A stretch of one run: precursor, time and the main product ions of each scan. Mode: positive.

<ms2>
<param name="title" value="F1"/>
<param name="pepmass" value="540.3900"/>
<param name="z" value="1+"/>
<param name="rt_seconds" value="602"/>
<productMz>184.0794 185.0561 186.0312 520.4277 521.4409 522.3741 523.2728</productMz>
<i>0.27 0.09 0.05 0.04 0.53 1.00 0.02</i>
</ms2>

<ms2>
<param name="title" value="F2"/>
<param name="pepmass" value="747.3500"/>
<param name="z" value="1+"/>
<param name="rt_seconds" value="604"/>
<productMz>441.2123 489.1798 579.3418 687.2839 688.3416 689.3492 691.3549 711.2921 729.7083 730.7779</productMz>
<i>0.32 0.08 0.11 0.16 0.38 1.00 0.10 0.12 0.11 0.07</i>
</ms2>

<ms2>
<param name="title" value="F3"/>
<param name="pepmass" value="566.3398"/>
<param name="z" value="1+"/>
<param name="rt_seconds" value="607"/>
<productMz>221.1075 247.1231 255.2321 269.0744 290.1654 295.0901 338.1323 356.1431 518.3746 566.3416</productMz>
<i>0.50 0.07 0.14 0.31 0.09 0.08 0.14 0.14 0.83 1.00</i>
</ms2>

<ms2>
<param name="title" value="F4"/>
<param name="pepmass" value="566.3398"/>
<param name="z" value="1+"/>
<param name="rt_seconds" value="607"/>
<productMz>221.1134 255.2682 269.0910 290.1864 312.1145 338.1258 356.1302 518.3976 519.3917 566.3337</productMz>
<i>0.08 0.02 0.13 0.03 0.05 0.17 0.05 1.00 0.07 0.66</i>
</ms2>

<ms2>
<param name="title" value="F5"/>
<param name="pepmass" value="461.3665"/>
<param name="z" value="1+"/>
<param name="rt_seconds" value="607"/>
<productMz>162.1106 163.0948 163.1167 191.1118 204.0989 205.1052 206.1112 223.1380 400.3398 401.3463</productMz>
<i>0.20 0.04 0.65 0.08 0.06 1.00 0.97 0.63 0.06 0.20</i>
</ms2>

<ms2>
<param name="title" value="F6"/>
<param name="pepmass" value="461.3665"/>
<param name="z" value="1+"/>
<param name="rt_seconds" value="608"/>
<productMz>163.1140 205.1261 206.1018 223.1199 400.3279 401.3272 428.3365 429.3100 442.3550 443.3634</productMz>
<i>0.03 0.21 0.18 1.00 0.07 0.20 0.26 0.70 0.11 0.17</i>
</ms2>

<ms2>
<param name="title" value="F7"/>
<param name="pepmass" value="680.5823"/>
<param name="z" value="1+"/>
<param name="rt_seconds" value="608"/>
<productMz>104.1066 195.0417 196.0473 322.0555 432.4214 496.5226 501.2939 560.3697 599.2565 622.5255</productMz>
<i>0.14 0.07 0.19 0.75 0.06 1.00 0.27 0.07 0.06 0.10</i>
</ms2>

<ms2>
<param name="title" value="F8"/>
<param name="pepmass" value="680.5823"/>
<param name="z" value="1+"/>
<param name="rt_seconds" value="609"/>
<productMz>560.3948 620.4091 621.5786 622.5193 623.1440 644.3090 662.6003 663.4592</productMz>
<i>0.17 0.03 0.09 1.00 0.04 0.04 0.02 0.05</i>
</ms2>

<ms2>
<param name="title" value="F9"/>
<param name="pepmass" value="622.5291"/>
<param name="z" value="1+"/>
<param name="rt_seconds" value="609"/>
<productMz>165.0310 166.0374 195.0418 196.0478 322.0559 323.0604 496.5221</productMz>
<i>0.02 0.03 0.24 0.59 0.79 0.02 1.00</i>
</ms2>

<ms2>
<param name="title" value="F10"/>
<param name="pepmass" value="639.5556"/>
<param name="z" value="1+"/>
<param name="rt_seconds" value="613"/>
<productMz>503.9444 579.2893 580.9156 582.2224 583.2955 603.2840 621.6436 622.5258 630.6125 631.5426</productMz>
<i>0.06 0.05 0.04 0.04 0.10 0.04 0.09 0.78 1.00 0.17</i>
</ms2>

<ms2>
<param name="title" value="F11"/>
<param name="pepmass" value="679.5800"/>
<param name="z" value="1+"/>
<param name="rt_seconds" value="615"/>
<productMz>495.4286 594.1118 595.0328 619.3348 620.4133 621.4713 644.3957 647.3563 661.4258 662.4802</productMz>
<i>0.03 0.03 0.04 0.06 0.10 1.00 0.03 0.36 0.06 0.42</i>
</ms2>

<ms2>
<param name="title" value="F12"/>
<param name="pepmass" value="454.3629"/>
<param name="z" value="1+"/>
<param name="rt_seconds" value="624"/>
<productMz>144.9305 159.8772 283.3149 340.4209 399.1302 437.3784</productMz>
<i>0.63 0.57 0.50 0.53 1.00 0.52</i>
</ms2>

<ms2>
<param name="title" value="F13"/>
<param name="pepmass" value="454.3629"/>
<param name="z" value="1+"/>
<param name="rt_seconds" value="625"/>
<productMz>244.1574 368.8500 394.1244 395.1227 396.1880 397.0547 418.1677 419.0398 436.3857 437.3891</productMz>
<i>0.17 0.32 0.49 0.35 0.36 0.21 0.37 0.17 0.72 1.00</i>
</ms2>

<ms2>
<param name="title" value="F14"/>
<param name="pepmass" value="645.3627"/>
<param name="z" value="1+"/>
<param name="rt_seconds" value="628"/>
<productMz>133.0857 195.0423 321.0499 331.0898 461.3015 500.3144 505.0979 561.1569 589.2039 626.3818</productMz>
<i>0.10 0.31 0.79 0.07 1.00 0.06 0.06 0.15 0.08 0.09</i>
</ms2>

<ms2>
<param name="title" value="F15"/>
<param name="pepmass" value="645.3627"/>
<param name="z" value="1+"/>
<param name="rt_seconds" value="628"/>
<productMz>560.1739 585.3497 587.2057 587.9204 589.2663 609.1936 613.4111 627.2208 628.4477 636.8477</productMz>
<i>0.03 0.06 1.00 0.04 0.12 0.04 0.04 0.11 0.13 0.06</i>
</ms2>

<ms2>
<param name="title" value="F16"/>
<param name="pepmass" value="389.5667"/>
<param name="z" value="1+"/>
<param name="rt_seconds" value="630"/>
<productMz>90.1135 277.1887 296.3698 325.2076 328.9873 330.1497 346.6983 347.6777 358.6635 360.3037</productMz>
<i>0.04 0.03 0.03 0.03 0.07 0.04 0.07 1.00 0.14 0.04</i>
</ms2>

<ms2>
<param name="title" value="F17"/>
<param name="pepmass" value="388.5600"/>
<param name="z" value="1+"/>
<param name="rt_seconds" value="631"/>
<productMz>332.5772 333.5488 334.1828</productMz>
<i>0.08 1.00 0.03</i>
</ms2>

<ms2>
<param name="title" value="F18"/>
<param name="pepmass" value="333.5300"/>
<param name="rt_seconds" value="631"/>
<productMz>212.2120 224.2051 226.1928 238.1929 240.2472 250.2830 264.2052 278.2198 299.1999 317.2673</productMz>
<i>0.07 0.05 0.05 0.05 0.05 0.06 0.09 0.11 0.22 1.00</i>
</ms2>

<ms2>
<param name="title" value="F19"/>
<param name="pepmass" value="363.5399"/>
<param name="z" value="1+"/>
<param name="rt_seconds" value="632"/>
<productMz>90.1258 189.1038 307.1197 321.7428</productMz>
<i>1.00 0.28 0.23 0.25</i>
</ms2>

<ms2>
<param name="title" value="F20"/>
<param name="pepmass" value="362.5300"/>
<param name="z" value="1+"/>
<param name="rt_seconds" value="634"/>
<productMz>90.1260 111.0562 212.0766 212.9002 250.0594 257.1619 306.1245 342.7238 345.3841 345.4213</productMz>
<i>1.00 0.38 0.43 0.33 0.39 0.34 0.60 0.35 0.42 0.49</i>
</ms2>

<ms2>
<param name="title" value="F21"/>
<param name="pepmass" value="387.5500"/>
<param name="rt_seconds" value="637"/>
<productMz>199.1027 239.2765 271.0019 287.2786 310.7697 327.0899 329.1642 333.1798 351.2838 369.1996</productMz>
<i>0.10 0.11 0.12 0.11 0.10 0.44 0.46 0.45 0.23 1.00</i>
</ms2>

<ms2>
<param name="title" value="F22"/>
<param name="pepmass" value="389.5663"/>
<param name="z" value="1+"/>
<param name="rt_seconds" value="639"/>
<productMz>151.0930 207.1520 256.0949 277.1964 278.7609 326.9464 347.7402 353.1692 358.7191 371.3541</productMz>
<i>0.24 0.16 0.19 0.24 0.20 0.27 0.60 0.16 0.18 1.00</i>
</ms2>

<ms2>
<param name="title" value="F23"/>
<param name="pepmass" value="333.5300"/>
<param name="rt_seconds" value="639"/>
<productMz>198.1486 210.1535 224.1993 226.1885 238.2069 252.1769 264.2650 278.2710 299.1904 317.2374</productMz>
<i>0.05 0.05 0.07 0.05 0.06 0.06 0.07 0.08 0.22 1.00</i>
</ms2>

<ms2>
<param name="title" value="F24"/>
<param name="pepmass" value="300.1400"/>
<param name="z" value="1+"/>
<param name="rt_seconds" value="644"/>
<productMz>145.1226 159.1936 173.2059 187.1776 192.1724 201.2305 215.1266 217.2648 257.2320 283.2825</productMz>
<i>0.11 0.07 0.18 0.08 0.08 0.08 0.12 0.12 0.13 1.00</i>
</ms2>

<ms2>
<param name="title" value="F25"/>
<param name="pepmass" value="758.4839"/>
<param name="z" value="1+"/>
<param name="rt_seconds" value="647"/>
<productMz>374.1307 503.1940 505.2482 699.3157 700.3515 701.2238 702.3590 726.2897 740.5434 741.4799</productMz>
<i>0.33 0.12 1.00 0.16 0.25 0.26 0.11 0.22 0.23 0.24</i>
</ms2>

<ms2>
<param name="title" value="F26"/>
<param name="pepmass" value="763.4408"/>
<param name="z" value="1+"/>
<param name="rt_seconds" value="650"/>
<productMz>184.0732 358.4391 371.1608 439.1257 495.1900 507.7839 579.3838 746.4053 761.9286 763.4381</productMz>
<i>0.07 0.05 0.04 0.10 0.17 0.03 0.07 0.05 0.12 1.00</i>
</ms2>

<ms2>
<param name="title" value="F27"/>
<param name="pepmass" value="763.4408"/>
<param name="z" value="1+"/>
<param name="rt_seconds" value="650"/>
<productMz>358.4016 443.8623 703.0117 704.1898 705.5071 718.7617 727.2697 744.9009 745.6906 746.4778</productMz>
<i>0.04 0.06 0.08 0.16 1.00 0.05 0.10 0.12 0.09 0.14</i>
</ms2>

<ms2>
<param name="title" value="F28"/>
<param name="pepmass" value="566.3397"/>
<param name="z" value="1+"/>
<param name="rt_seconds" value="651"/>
<productMz>221.1075 247.1232 255.2321 269.0744 290.1653 295.0901 338.1323 356.1431 518.3746 566.3416</productMz>
<i>0.53 0.08 0.16 0.33 0.09 0.09 0.15 0.15 0.88 1.00</i>
</ms2>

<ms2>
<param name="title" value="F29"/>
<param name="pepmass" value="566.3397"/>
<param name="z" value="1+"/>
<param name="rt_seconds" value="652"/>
<productMz>221.1361 269.1097 290.2023 295.1492 312.1440 338.1599 356.2017 518.4423 519.4067</productMz>
<i>0.07 0.12 0.03 0.02 0.04 0.16 0.06 1.00 0.04</i>
</ms2>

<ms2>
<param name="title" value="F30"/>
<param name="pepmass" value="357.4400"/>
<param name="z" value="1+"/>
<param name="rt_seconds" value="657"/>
<productMz>255.2643 265.2226 283.2859 300.3745 301.2982 310.3553 311.3205 324.3500 325.3675 339.2614</productMz>
<i>0.46 0.51 0.28 0.32 0.24 0.90 1.00 0.67 0.62 0.71</i>
</ms2>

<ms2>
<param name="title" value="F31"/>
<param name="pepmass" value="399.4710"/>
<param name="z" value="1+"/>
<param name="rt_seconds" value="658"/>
<productMz>115.0040 146.0553 147.1708 199.0960 255.2361 299.1103 300.1015 358.4053 376.4505 381.2455</productMz>
<i>0.09 0.12 0.04 0.11 0.05 0.61 0.04 1.00 0.09 0.12</i>
</ms2>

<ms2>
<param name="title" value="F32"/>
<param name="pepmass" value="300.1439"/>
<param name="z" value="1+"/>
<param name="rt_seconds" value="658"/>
<productMz>94.0872 203.1826 204.2569 212.1951 230.1820 242.0399 256.2611 268.2187 282.2101 283.2926</productMz>
<i>0.13 0.08 0.11 0.12 0.19 0.19 0.10 0.10 0.67 1.00</i>
</ms2>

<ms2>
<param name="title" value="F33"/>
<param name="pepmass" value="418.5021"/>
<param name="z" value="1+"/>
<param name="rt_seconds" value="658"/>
<productMz>358.4449 376.4559 377.4587</productMz>
<i>1.00 0.16 0.06</i>
</ms2>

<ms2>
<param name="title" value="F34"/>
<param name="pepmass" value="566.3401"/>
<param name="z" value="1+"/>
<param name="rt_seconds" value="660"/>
<productMz>221.1073 247.1228 255.2319 269.0741 290.1651 295.0898 338.1320 356.1427 518.3741 566.3412</productMz>
<i>0.56 0.08 0.17 0.34 0.09 0.09 0.15 0.16 0.89 1.00</i>
</ms2>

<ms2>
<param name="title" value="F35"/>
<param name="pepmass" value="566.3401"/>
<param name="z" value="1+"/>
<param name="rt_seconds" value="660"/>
<productMz>221.0693 255.2086 269.0537 290.1673 312.1246 338.1121 356.1408 518.3979 519.3852</productMz>
<i>0.07 0.02 0.13 0.03 0.05 0.16 0.05 1.00 0.13</i>
</ms2>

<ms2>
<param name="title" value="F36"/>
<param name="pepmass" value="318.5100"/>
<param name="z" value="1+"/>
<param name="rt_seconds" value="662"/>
<productMz>95.1131 96.1184 111.1402 127.1519 135.1259 159.1998 175.2227 223.2404 299.0801 300.3011</productMz>
<i>1.00 0.10 0.94 0.56 0.16 0.10 0.16 0.16 0.22 0.14</i>
</ms2>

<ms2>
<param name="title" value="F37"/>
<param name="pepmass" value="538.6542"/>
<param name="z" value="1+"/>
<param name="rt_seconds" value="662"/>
<productMz>131.1118 132.0957 132.1180 146.1115 164.1441 206.1547 207.1584 238.1810</productMz>
<i>0.04 0.42 0.25 0.53 0.02 1.00 0.03 0.11</i>
</ms2>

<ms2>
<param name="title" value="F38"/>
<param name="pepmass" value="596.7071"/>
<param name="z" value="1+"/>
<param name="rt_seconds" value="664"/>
<productMz>536.2085 537.5411 538.6017 560.3984 578.6185 579.4969</productMz>
<i>0.03 0.11 1.00 0.02 0.05 0.06</i>
</ms2>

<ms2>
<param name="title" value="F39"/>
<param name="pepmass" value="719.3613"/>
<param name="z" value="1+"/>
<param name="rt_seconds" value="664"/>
<productMz>495.1122 551.1751 607.2375 663.2997 719.3625</productMz>
<i>0.02 0.27 1.00 0.12 0.02</i>
</ms2>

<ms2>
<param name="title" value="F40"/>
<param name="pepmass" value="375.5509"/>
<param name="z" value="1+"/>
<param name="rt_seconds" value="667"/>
<productMz>285.1999 299.1711 300.9063 315.0534 316.1256 331.2251 339.1826 343.1942 347.4314 357.2504</productMz>
<i>0.10 0.17 0.13 0.10 0.09 0.09 0.09 0.17 0.10 1.00</i>
</ms2>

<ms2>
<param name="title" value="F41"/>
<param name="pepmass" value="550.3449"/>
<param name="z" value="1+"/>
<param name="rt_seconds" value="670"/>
<productMz>227.0639 264.1497 312.1164 313.1198 502.3798 550.3461</productMz>
<i>0.08 0.20 1.00 0.03 0.18 0.39</i>
</ms2>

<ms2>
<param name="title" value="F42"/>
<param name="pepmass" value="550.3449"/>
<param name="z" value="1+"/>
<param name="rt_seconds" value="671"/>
<productMz>264.1346 312.1024 312.8447 502.3669</productMz>
<i>0.07 1.00 0.02 0.15</i>
</ms2>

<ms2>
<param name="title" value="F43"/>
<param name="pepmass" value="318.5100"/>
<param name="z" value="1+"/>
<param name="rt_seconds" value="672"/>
<productMz>95.0910 107.0919 111.1021 128.0798 135.1109 223.2780 282.0605 299.7962</productMz>
<i>1.00 0.04 0.85 0.06 0.05 0.11 0.05 0.04</i>
</ms2>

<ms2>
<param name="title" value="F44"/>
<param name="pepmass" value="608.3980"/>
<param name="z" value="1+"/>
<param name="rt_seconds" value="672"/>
<productMz>227.0637 264.1492 312.1163 323.2256 324.2290 341.2362 342.2394 502.3788 550.3454 551.1741</productMz>
<i>0.03 0.05 0.71 1.00 0.65 0.12 0.08 0.10 0.91 0.03</i>
</ms2>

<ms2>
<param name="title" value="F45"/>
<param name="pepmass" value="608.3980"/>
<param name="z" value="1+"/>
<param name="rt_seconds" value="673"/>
<productMz>323.2069 324.1926 550.3181 550.9982</productMz>
<i>0.30 0.10 1.00 0.03</i>
</ms2>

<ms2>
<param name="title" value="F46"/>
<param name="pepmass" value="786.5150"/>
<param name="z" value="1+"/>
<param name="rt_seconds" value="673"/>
<productMz>311.3424 350.2209 533.2131 568.4490 728.4725 729.5443 730.2692 750.4409 768.2154 769.6111</productMz>
<i>0.28 0.38 1.00 0.46 0.84 0.33 0.31 0.35 0.47 0.71</i>
</ms2>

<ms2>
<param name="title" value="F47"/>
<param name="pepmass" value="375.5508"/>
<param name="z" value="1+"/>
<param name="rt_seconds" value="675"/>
<productMz>151.1700 166.1191 293.1456 301.2534 318.7320 320.1797 337.3239 347.4305 357.3322 358.3805</productMz>
<i>0.11 0.09 0.07 0.15 0.46 0.33 0.10 0.08 0.49 1.00</i>
</ms2>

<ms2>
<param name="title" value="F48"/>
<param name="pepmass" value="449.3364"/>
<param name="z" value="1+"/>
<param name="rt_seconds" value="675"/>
<productMz>239.2293 291.1619 389.2657 390.9248 413.2155 414.1505 417.4193 431.2949 432.3717 449.3425</productMz>
<i>0.27 0.25 0.59 0.30 1.00 0.21 0.25 0.71 0.45 0.70</i>
</ms2>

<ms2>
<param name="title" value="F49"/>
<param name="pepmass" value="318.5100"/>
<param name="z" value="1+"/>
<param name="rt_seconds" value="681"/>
<productMz>78.0711 105.1434 110.1298 166.2150 209.1873 247.2659 252.3041 265.2758 286.7492 299.7510</productMz>
<i>0.27 0.21 1.00 0.18 0.20 0.19 0.17 0.18 0.23 0.65</i>
</ms2>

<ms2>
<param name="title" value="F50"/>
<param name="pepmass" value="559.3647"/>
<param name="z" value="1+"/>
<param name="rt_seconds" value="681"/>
<productMz>133.0859 211.0015 243.2938 250.1669 389.1877 447.2099 459.1029 503.2765 511.8949 540.3760</productMz>
<i>0.26 0.35 0.24 0.22 0.30 1.00 0.28 0.57 0.22 0.30</i>
</ms2>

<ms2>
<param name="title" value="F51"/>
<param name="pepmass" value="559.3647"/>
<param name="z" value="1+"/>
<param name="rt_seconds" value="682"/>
<productMz>447.0389 473.9396 499.1687 500.2818 501.3087 503.1824 523.4144 540.6726 541.3953 542.2847</productMz>
<i>0.19 0.17 0.40 0.25 0.38 0.78 0.22 0.23 1.00 0.79</i>
</ms2>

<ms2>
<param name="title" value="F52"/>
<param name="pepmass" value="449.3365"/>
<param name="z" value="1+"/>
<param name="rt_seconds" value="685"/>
<productMz>290.3334 306.3398 389.2248 390.1901 391.0598 393.1047 413.2675 431.2437 441.0628 449.3425</productMz>
<i>0.40 0.16 0.21 0.19 0.21 0.26 0.17 0.80 0.18 1.00</i>
</ms2>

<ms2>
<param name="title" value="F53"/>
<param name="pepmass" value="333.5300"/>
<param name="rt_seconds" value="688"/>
<productMz>210.2323 236.2173 277.0451 278.1858 291.1406 299.2900 315.2592 316.1681 317.3003</productMz>
<i>0.02 0.03 1.00 0.16 0.02 0.05 0.06 0.03 0.21</i>
</ms2>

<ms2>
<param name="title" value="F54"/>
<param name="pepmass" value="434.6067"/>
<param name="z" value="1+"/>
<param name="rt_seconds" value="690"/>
<productMz>116.1007 134.1335</productMz>
<i>0.02 1.00</i>
</ms2>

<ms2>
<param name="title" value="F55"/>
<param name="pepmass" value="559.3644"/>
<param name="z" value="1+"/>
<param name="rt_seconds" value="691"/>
<productMz>499.2301 501.2799 503.2315 504.1782 517.4228 524.2771 541.3954 542.4332</productMz>
<i>0.03 0.03 1.00 0.07 0.02 0.02 0.06 0.05</i>
</ms2>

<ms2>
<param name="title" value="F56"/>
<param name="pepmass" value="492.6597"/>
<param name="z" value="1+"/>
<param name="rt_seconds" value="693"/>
<productMz>194.1477 283.1064 332.3116 432.3728 433.4279 434.7435 460.3576 474.5164 475.4788 483.5259</productMz>
<i>0.24 0.81 0.28 0.39 0.39 0.48 0.52 1.00 0.58 0.25</i>
</ms2>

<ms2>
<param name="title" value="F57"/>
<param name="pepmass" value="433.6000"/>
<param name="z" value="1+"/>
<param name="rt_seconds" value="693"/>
<productMz>116.1007 133.1274 134.1335</productMz>
<i>0.02 0.34 1.00</i>
</ms2>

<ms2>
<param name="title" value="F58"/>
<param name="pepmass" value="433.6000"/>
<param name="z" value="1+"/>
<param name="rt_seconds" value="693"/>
<productMz>133.1285 134.0883 135.1108 416.2409</productMz>
<i>0.36 1.00 0.02 0.03</i>
</ms2>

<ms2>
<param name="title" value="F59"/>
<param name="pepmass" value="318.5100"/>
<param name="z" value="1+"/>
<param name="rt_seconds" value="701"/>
<productMz>95.1286 123.0973 159.1294 160.8850 192.2367 222.2535 223.2605 236.2970 267.3303 300.3215</productMz>
<i>1.00 0.08 0.11 0.06 0.06 0.07 0.13 0.06 0.07 0.22</i>
</ms2>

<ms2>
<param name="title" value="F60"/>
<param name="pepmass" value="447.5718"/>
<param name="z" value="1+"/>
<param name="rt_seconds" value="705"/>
<productMz>104.0933 105.1194 128.1236 147.1433 148.1179</productMz>
<i>0.10 0.05 0.11 1.00 0.13</i>
</ms2>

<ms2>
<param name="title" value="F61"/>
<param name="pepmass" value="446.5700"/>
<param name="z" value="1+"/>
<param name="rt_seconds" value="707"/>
<productMz>104.0604 105.0875 128.0777 146.0989 147.1044</productMz>
<i>0.09 0.05 0.11 0.03 1.00</i>
</ms2>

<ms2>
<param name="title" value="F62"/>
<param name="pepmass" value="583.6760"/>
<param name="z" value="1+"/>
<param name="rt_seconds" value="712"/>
<productMz>219.1433 413.3763 523.8299 524.6221 525.5358 526.1647 538.5686 546.9462 551.5508 566.4373</productMz>
<i>0.11 0.08 0.09 0.10 0.29 0.08 0.08 0.08 1.00 0.11</i>
</ms2>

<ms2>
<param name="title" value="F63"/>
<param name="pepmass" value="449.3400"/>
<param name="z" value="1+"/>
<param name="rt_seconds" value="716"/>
<productMz>147.1254 148.1683 221.1513 239.0973 290.1985 389.1929 391.2062 396.2390 417.2930 431.2225</productMz>
<i>0.71 0.26 1.00 0.22 0.11 0.22 0.09 0.10 0.84 0.58</i>
</ms2>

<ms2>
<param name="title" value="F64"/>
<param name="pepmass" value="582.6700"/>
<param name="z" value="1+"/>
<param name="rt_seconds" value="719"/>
<productMz>358.2965 522.3362 523.3023 524.9777 526.1252 526.9630 546.1741 547.3199 564.3819 565.4177</productMz>
<i>0.67 0.33 0.40 1.00 0.44 0.50 0.49 0.37 0.78 0.92</i>
</ms2>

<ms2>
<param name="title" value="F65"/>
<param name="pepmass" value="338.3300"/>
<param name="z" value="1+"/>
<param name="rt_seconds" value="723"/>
<productMz>240.2922 242.2394 256.3150 301.3085 302.2833 303.2615 320.3016 321.2906 321.9039</productMz>
<i>0.03 0.02 0.02 0.03 0.06 0.36 0.13 1.00 0.04</i>
</ms2>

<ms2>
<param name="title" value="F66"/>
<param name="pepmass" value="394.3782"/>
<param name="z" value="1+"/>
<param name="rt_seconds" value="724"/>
<productMz>149.0224 150.0258 172.0070 186.0223 200.0375 238.9844 264.9642 358.2947 359.2970 376.3052</productMz>
<i>0.21 0.17 0.35 0.37 0.17 0.20 0.28 1.00 0.17 0.41</i>
</ms2>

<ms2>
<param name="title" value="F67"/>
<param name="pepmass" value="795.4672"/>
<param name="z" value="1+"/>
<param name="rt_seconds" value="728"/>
<productMz>127.0154 227.0677 245.0937 281.2472 311.2578 401.2083 437.2660 527.2156 611.4062 612.4149</productMz>
<i>0.11 0.23 0.09 0.09 0.46 0.20 1.00 0.07 0.96 0.02</i>
</ms2>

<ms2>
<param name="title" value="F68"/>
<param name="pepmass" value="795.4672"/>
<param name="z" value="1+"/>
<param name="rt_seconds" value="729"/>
<productMz>437.2603 611.4442 737.3754</productMz>
<i>0.17 0.20 1.00</i>
</ms2>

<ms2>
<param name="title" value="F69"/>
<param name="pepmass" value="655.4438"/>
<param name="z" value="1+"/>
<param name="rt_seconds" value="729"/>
<productMz>529.5513 570.3680 595.4721 596.7466 597.3702 599.3660 619.3547 623.5583 637.5266 638.5394</productMz>
<i>0.23 0.39 0.51 0.23 1.00 0.73 0.48 0.21 0.42 0.64</i>
</ms2>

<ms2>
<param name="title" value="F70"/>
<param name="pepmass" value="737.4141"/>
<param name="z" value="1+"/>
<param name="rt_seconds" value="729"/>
<productMz>127.0154 189.0311 227.0681 245.0938 281.2476 311.2582 401.2088 437.2663 611.4069 612.4110</productMz>
<i>0.47 0.13 0.68 0.42 0.27 0.92 0.53 1.00 0.83 0.18</i>
</ms2>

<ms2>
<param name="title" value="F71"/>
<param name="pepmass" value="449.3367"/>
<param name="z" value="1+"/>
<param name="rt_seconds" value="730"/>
<productMz>97.1254 118.0132 147.0988 148.1028 268.0271 324.1991 367.0052</productMz>
<i>0.18 0.20 1.00 0.39 0.24 0.22 0.22</i>
</ms2>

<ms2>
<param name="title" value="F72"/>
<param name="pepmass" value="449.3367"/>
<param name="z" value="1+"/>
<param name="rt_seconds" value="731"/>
<productMz>142.0899 290.0158 309.1680 363.9756 389.2463 393.3116 417.2669 431.2183 432.1140 440.5051</productMz>
<i>0.21 0.23 0.17 0.16 0.23 0.20 0.23 1.00 0.36 0.30</i>
</ms2>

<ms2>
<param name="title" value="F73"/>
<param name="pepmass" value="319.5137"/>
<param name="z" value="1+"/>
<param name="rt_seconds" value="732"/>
<productMz>81.0349 95.1004 109.0650 135.1632 137.1272 175.1628 205.2161 235.1601 263.2766 301.2918</productMz>
<i>0.09 0.16 0.15 0.07 0.13 0.09 0.07 0.08 0.07 1.00</i>
</ms2>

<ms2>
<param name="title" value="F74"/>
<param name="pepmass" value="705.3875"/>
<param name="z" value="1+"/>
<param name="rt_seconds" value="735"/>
<productMz>405.2261 405.8306 495.1597 649.3168</productMz>
<i>1.00 0.03 0.18 0.18</i>
</ms2>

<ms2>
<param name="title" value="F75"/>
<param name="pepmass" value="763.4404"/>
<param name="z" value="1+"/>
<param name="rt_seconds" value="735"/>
<productMz>421.1154 632.2149 636.5528 678.2735 703.0609 705.3154 707.2647 727.5496 745.5659 746.4368</productMz>
<i>0.13 0.15 0.11 0.16 0.19 1.00 0.13 0.14 0.26 0.17</i>
</ms2>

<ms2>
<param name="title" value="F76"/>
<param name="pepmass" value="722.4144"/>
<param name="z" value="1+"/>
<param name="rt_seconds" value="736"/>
<productMz>133.0856 159.8564 167.0588 247.2060 284.8788 291.2317 304.8338 654.5966</productMz>
<i>1.00 0.28 0.33 0.77 0.32 0.69 0.26 0.35</i>
</ms2>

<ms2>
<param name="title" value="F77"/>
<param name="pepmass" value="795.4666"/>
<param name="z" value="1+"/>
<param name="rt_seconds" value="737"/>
<productMz>127.0151 227.0682 245.0927 281.2486 311.2577 353.1778 401.2078 437.2663 527.2147 611.4066</productMz>
<i>0.13 0.24 0.09 0.09 0.43 0.03 0.16 1.00 0.04 0.91</i>
</ms2>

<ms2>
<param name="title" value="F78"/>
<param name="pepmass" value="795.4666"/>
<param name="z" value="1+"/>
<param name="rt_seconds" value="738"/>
<productMz>437.2337 611.3893 737.3627</productMz>
<i>0.15 0.15 1.00</i>
</ms2>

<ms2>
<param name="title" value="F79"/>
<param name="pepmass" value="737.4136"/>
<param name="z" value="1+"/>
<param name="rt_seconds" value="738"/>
<productMz>127.0154 189.0311 227.0680 241.0624 245.0937 281.2473 311.2581 401.2086 437.2662 611.4067</productMz>
<i>0.55 0.16 0.72 0.07 0.52 0.29 1.00 0.57 0.87 0.78</i>
</ms2>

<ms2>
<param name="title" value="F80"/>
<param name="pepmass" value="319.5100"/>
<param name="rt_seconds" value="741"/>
<productMz>81.0822 95.0893 109.0680 121.0743 123.0540 135.0705 137.0870 151.1711 219.1580 301.2550</productMz>
<i>0.09 0.13 0.12 0.07 0.11 0.10 0.07 0.09 0.07 1.00</i>
</ms2>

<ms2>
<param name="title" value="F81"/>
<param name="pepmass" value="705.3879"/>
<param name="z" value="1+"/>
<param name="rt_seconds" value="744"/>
<productMz>405.1893 495.1152 649.2708</productMz>
<i>1.00 0.18 0.17</i>
</ms2>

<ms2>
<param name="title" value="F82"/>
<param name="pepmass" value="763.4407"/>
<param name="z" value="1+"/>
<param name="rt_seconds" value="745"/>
<productMz>463.1644 553.2445 678.4344 679.1534 703.5312 704.8134 705.7422 727.5439 745.3152 746.4243</productMz>
<i>0.23 0.23 0.39 0.34 0.59 0.53 1.00 0.22 0.73 0.46</i>
</ms2>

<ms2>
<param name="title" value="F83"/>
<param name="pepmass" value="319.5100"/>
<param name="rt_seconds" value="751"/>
<productMz>81.0662 109.1232 121.1580 123.1184 135.1610 137.1761 149.1591 151.1261 249.3071 301.2620</productMz>
<i>0.09 0.11 0.07 0.09 0.08 0.08 0.07 0.09 0.07 1.00</i>
</ms2>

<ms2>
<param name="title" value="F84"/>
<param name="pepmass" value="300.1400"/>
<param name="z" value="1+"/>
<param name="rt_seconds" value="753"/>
<productMz>206.1402 214.8463 230.2099 240.1153 241.1243 242.1165 259.1425 268.2049 282.1865 283.2319</productMz>
<i>0.18 0.13 0.28 0.26 0.25 0.15 0.11 0.15 0.68 1.00</i>
</ms2>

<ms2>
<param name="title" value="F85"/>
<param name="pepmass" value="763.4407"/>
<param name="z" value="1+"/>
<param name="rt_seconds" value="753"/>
<productMz>190.8040 195.0415 236.1897 333.1682 405.2397 439.1278 495.1901 562.3403 705.3895 763.4354</productMz>
<i>0.03 0.16 0.03 0.03 1.00 0.29 0.43 0.03 0.07 0.19</i>
</ms2>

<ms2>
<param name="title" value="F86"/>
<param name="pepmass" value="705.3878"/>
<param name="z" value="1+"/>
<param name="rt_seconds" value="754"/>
<productMz>165.0313 195.0419 245.0941 383.0662 405.2403 439.1286 495.1914</productMz>
<i>0.04 0.69 0.03 0.02 1.00 0.54 0.35</i>
</ms2>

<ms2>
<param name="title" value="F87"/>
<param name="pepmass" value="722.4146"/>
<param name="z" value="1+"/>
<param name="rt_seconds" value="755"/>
<productMz>133.0858 167.9536 195.0416 290.9532 291.2321 405.2406 439.1284 495.1887 652.9599 666.0661</productMz>
<i>0.20 0.08 0.45 0.07 0.20 1.00 0.50 0.35 0.08 0.13</i>
</ms2>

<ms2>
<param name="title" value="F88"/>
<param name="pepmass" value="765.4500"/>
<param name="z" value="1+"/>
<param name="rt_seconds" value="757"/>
<productMz>105.9416 189.0979 309.0242 406.2438 407.2416 440.1295 496.1944 498.8091 638.6054 669.4623</productMz>
<i>0.50 0.49 0.56 0.78 0.58 1.00 0.51 0.52 0.93 0.73</i>
</ms2>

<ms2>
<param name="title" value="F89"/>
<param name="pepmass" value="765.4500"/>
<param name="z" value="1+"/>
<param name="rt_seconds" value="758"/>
<productMz>440.0281 496.1722 497.2812 638.5540 639.6032 705.3671 706.3794 707.3224 708.1258 746.4590</productMz>
<i>0.03 0.10 0.03 0.38 0.24 0.15 0.60 1.00 0.05 0.03</i>
</ms2>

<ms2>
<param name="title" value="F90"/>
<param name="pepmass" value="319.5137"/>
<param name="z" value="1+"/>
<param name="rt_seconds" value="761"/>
<productMz>95.0862 109.1359 111.1413 121.1173 123.0611 137.1715 151.0927 191.2202 235.2941 301.3039</productMz>
<i>0.16 0.10 0.09 0.08 0.11 0.08 0.14 0.08 0.10 1.00</i>
</ms2>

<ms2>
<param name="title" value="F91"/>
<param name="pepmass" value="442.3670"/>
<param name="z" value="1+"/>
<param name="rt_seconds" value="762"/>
<productMz>313.1664 357.1554 369.1057 382.1597 383.3148 384.4160 385.1491 406.0452 424.4753 425.2530</productMz>
<i>0.57 0.90 1.00 0.47 0.28 0.60 0.89 0.31 0.56 0.56</i>
</ms2>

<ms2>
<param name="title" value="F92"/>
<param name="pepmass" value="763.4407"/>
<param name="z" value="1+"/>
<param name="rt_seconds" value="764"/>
<productMz>107.9653 195.0418 298.2052 405.2392 439.1281 495.1908 597.2442 706.4676 718.8670 763.4377</productMz>
<i>0.08 0.15 0.07 0.89 0.31 0.54 0.07 0.08 0.07 1.00</i>
</ms2>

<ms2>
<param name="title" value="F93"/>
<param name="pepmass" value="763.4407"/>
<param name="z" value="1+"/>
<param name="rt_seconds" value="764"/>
<productMz>509.3559 637.6005 678.1780 703.1635 705.3506 727.6626 745.4307</productMz>
<i>0.03 0.05 0.02 0.02 1.00 0.03 0.03</i>
</ms2>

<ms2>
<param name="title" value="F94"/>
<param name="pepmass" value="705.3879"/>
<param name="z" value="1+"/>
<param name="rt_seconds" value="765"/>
<productMz>405.2013 495.1167 579.3513 649.2692 705.3977</productMz>
<i>1.00 0.17 0.05 0.19 0.03</i>
</ms2>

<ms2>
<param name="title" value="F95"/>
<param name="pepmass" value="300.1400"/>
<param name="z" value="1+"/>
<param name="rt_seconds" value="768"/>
<productMz>199.0731 206.2103 215.1402 232.2544 240.1217 241.1119 242.1360 246.8403 282.0804 283.3275</productMz>
<i>0.12 0.12 0.25 0.11 0.09 0.11 0.19 0.09 0.31 1.00</i>
</ms2>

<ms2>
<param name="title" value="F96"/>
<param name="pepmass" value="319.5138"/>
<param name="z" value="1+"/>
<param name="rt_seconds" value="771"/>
<productMz>95.1165 121.1298 123.0770 135.1414 151.0928 179.2233 191.1331 219.2178 263.2383 301.2695</productMz>
<i>0.15 0.08 0.11 0.06 0.15 0.06 0.06 0.07 0.07 1.00</i>
</ms2>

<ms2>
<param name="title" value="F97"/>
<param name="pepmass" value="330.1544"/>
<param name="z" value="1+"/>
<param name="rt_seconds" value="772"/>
<productMz>186.0233 207.1934 258.1231 268.2446 269.2320 270.1838 273.1162 312.3300 313.1553 330.1589</productMz>
<i>0.15 0.09 0.05 0.09 0.05 0.15 0.05 0.10 0.07 1.00</i>
</ms2>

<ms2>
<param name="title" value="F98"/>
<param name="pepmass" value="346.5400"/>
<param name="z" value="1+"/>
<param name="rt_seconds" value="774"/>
<productMz>109.9916 119.1389 131.0772 137.1707 145.1896 156.1367 259.8270 286.0393 288.1350 327.8269</productMz>
<i>0.32 0.28 0.27 0.31 0.26 0.23 0.25 1.00 0.28 0.39</i>
</ms2>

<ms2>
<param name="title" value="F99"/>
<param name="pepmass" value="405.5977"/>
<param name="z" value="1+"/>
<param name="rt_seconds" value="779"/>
<productMz>148.9892 247.1564 261.1033 275.0835 289.0779 321.0089 365.1219 369.1953 387.2100 388.2361</productMz>
<i>1.00 0.80 0.32 0.40 0.68 0.28 0.45 0.36 0.59 0.44</i>
</ms2>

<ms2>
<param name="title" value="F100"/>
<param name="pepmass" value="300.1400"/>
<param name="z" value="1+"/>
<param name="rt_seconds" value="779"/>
<productMz>225.2740 226.1603 237.1056 239.2548 240.1268 241.0838 258.1694 263.8754 282.2602 283.2232</productMz>
<i>0.11 0.16 0.15 0.14 0.32 0.17 0.10 0.11 0.36 1.00</i>
</ms2>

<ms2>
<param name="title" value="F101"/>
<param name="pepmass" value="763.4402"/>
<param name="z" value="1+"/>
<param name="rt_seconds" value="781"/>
<productMz>313.1217 369.1827 391.2244 439.1281 495.1908 496.1949 579.3809 580.3829 705.3883 763.4373</productMz>
<i>0.05 0.10 0.07 0.41 0.73 0.08 1.00 0.20 0.10 0.33</i>
</ms2>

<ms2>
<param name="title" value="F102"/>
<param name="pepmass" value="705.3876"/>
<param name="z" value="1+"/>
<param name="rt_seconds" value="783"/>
<productMz>181.0265 313.1206 369.1834 391.2253 439.1292 440.1328 495.1920 496.1949 579.3823 580.3858</productMz>
<i>0.18 0.30 0.30 0.31 0.76 0.11 0.75 0.14 1.00 0.30</i>
</ms2>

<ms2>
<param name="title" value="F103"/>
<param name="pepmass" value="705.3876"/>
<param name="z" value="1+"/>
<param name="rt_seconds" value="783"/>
<productMz>439.3486 495.3130 579.4789 649.2301</productMz>
<i>0.15 0.45 1.00 0.07</i>
</ms2>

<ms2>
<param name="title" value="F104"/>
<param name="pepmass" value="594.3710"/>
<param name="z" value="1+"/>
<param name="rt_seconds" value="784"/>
<productMz>221.0991 253.0833 269.0556 279.0832 338.1301 356.1180 368.3132 546.4127 547.3625 594.3658</productMz>
<i>0.06 0.52 0.06 0.04 0.08 0.03 0.04 0.56 0.03 1.00</i>
</ms2>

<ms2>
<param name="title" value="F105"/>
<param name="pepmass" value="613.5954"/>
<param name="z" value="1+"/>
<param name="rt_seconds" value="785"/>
<productMz>227.0638 265.1557 313.1228 314.1260 565.6302 613.5970</productMz>
<i>0.10 0.13 1.00 0.04 0.20 0.87</i>
</ms2>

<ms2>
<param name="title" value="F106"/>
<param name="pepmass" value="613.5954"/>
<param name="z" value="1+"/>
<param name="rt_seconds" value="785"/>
<productMz>227.0487 265.1470 313.1408 314.0787 565.6765</productMz>
<i>0.03 0.11 1.00 0.05 0.25</i>
</ms2>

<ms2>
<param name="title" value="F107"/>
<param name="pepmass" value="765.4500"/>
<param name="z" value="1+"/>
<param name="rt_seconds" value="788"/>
<productMz>705.5345 706.3907 707.3907 747.1790 765.4411</productMz>
<i>0.09 0.48 1.00 0.02 0.08</i>
</ms2>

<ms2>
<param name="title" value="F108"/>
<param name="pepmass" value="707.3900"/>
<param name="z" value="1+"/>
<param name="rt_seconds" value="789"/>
<productMz>370.1856 392.2281 439.1280 440.1314 441.1336 495.1911 496.1940 497.1963 580.3837 581.3873</productMz>
<i>0.23 0.25 0.45 0.57 0.27 0.35 0.68 0.34 0.97 1.00</i>
</ms2>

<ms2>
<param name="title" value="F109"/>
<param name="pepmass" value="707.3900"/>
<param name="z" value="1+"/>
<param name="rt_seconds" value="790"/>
<productMz>439.1269 440.1506 495.2363 496.2175 497.1937 579.7661 580.5140 581.3481 650.3538 651.3340</productMz>
<i>0.04 0.05 0.12 0.19 0.08 0.21 1.00 0.53 0.05 0.03</i>
</ms2>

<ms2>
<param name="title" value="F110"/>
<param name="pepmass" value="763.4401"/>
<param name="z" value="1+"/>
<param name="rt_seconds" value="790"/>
<productMz>185.0411 313.1225 369.1796 439.1270 495.1905 579.3802 649.6806 705.3914 732.3248 763.4382</productMz>
<i>0.05 0.07 0.06 0.41 0.74 1.00 0.06 0.08 0.05 0.10</i>
</ms2>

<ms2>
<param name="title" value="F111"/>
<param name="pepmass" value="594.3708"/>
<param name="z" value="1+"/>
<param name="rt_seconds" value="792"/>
<productMz>221.1073 253.0793 269.0741 283.2632 290.1651 295.0898 338.1319 356.1428 546.4049 594.3724</productMz>
<i>0.43 0.20 0.27 0.12 0.07 0.07 0.13 0.12 0.72 1.00</i>
</ms2>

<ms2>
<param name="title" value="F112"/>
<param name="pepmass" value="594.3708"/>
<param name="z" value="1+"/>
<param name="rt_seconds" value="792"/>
<productMz>221.0797 253.0608 269.0350 290.2351 312.1259 338.0816 356.1031 546.4091 547.3950 594.3663</productMz>
<i>0.09 0.15 0.12 0.03 0.04 0.16 0.06 1.00 0.27 0.79</i>
</ms2>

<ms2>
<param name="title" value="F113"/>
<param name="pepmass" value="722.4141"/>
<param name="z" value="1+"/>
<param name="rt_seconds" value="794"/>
<productMz>112.1092 133.0858 205.1740 291.2292 297.1660 373.2903 378.1232 465.1381 508.4433 705.1687</productMz>
<i>0.41 1.00 0.45 0.66 0.45 0.48 0.46 0.60 0.42 0.57</i>
</ms2>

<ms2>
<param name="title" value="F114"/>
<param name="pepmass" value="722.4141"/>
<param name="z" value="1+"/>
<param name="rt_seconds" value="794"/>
<productMz>637.0616 664.1498 705.3389</productMz>
<i>0.03 0.02 1.00</i>
</ms2>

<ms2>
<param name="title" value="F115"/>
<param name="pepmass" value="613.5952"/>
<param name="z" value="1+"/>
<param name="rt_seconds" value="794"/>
<productMz>227.0637 265.1555 313.1227 314.1260 565.6298 613.5966</productMz>
<i>0.10 0.13 1.00 0.06 0.21 0.84</i>
</ms2>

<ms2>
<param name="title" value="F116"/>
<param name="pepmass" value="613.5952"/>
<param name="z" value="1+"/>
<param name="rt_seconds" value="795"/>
<productMz>226.9920 265.0743 313.0634 314.0718 558.2210 565.5846</productMz>
<i>0.03 0.11 1.00 0.06 0.02 0.25</i>
</ms2>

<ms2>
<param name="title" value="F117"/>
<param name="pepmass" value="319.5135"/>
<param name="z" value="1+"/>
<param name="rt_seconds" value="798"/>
<productMz>109.0452 121.0510 123.0906 137.1613 151.0910 191.2223 219.2534 263.1598 301.2269 302.1939</productMz>
<i>0.11 0.09 0.13 0.16 0.18 0.10 0.10 0.10 1.00 0.20</i>
</ms2>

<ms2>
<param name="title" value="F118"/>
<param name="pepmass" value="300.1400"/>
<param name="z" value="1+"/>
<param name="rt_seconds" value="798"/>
<productMz>106.0209 173.0464 214.9354 240.1219 241.1321 242.0063 254.1971 268.8605 282.2543 283.2530</productMz>
<i>0.07 0.07 0.26 0.14 0.24 0.09 0.07 0.09 0.33 1.00</i>
</ms2>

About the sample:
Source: Homo sapiens
Instrument: LTQ Velos ETD
Clinical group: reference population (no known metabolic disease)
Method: lipidomics LC-MS/MS positive mode
Material: cerebrospinal fluid
Title: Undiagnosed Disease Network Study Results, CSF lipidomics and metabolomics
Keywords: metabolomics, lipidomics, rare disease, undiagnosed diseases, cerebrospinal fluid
